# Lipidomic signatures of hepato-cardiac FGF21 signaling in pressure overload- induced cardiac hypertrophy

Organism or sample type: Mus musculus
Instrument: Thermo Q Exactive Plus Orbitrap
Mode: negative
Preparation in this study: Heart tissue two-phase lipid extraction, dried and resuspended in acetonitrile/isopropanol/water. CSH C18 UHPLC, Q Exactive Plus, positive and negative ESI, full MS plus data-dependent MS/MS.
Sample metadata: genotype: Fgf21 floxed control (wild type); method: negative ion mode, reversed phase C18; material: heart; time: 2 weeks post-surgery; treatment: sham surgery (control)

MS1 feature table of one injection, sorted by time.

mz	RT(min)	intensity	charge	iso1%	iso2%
246.9999	7.34	1.2e5	-	-	-
591.0283	7.34	9.0e4	-	-	-
782.5353	7.34	8.4e4	-	-	-
545.0432	7.34	7.9e4	-	-	-
230.9879	7.34	6.8e4	-	-	-
696.4983	7.35	2.1e5	1	44	-
262.9951	7.35	1.2e5	-	-	-
160.8915	7.35	9.8e4	-	-	-
451.0029	7.35	7.5e4	-	-	-
223.0193	7.35	7.4e4	-	-	-
603.0479	7.35	7.4e4	-	-	-
280.9857	7.35	6.6e4	-	-	-
161.8928	7.35	6.6e4	-	-	-
688.4931	7.36	2.6e5	1	38	-
403.0221	7.36	7.7e4	-	-	-
295.0014	7.36	7.0e4	-	-	-
459.0280	7.36	6.6e4	-	-	-
244.9852	7.36	6.4e4	-	-	-
708.4985	7.37	1.7e5	1	49	-
241.0102	7.37	1.5e5	-	-	-
777.5492	7.37	1.1e5	-	-	-
455.0145	7.37	1.0e5	-	-	-
413.0060	7.37	7.7e4	-	-	-
183.0064	7.37	7.4e4	-	-	-
169.0070	7.39	8.4e4	-	-	-
289.0113	7.39	8.1e4	-	-	-
569.0246	7.39	8.1e4	-	-	-
180.9906	7.39	6.6e4	-	-	-
405.0174	7.40	1.3e5	-	-	-
315.0079	7.40	8.9e4	-	-	-
487.0211	7.40	8.5e4	-	-	-
822.4394	7.40	7.9e4	-	-	-
535.0224	7.40	7.8e4	-	-	-
421.0122	7.40	7.2e4	-	-	-
320.9983	7.40	6.8e4	-	-	-
473.0052	7.40	6.6e4	-	-	-
206.9719	7.40	6.5e4	-	-	-
976.5078	7.41	1.2e5	-	-	-
923.5674	7.41	1.1e5	-	-	-
515.0517	7.41	8.6e4	-	-	-
